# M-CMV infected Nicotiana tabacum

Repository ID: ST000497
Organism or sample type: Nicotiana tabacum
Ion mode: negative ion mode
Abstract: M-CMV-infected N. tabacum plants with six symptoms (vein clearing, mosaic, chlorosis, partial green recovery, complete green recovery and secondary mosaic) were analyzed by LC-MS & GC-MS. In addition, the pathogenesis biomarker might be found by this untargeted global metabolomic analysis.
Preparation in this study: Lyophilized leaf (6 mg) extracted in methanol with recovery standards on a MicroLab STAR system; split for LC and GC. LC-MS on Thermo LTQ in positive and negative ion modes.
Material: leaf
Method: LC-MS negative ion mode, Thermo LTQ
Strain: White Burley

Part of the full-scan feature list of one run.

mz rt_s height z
244.8 11 5.2e2 -
228.8 21 9.4e2 -
244.8 23 5.8e2 -
86.2 33 9.4e2 -
407.1 33 5.0e3 1
405.0 33 3.8e3 1
390.1 33 2.5e3 -
219.0 33 2.0e3 -
638.3 33 1.8e3 1
205.0 33 1.8e3 -
613.0 33 9.5e2 -
618.9 33 9.5e2 -
381.1 33 7.5e2 -
427.2 34 3.5e3 -
85.1 34 1.5e3 -
245.9 34 8.4e2 -
247.0 34 6.7e2 -
377.0 34 5.2e2 -
334.1 34 9.3e2 -
316.9 34 6.6e2 -
318.7 36 2.6e3 -
364.6 36 4.9e3 -
552.7 36 1.9e3 -
321.1 36 8.8e2 -
110.1 36 2.4e3 -
445.0 37 4.6e3 1
506.9 37 4.6e3 -
351.0 37 4.4e3 -
450.9 37 2.2e3 -
339.1 37 1.6e3 -
186.1 37 4.3e3 -
420.9 37 4.0e3 -
317.0 37 3.5e3 -
153.0 37 3.5e3 -
447.0 37 3.2e3 -
519.1 37 3.0e3 -
350.4 37 2.9e3 -
174.1 37 2.7e3 -
456.9 37 2.6e3 -
398.0 37 2.5e3 -
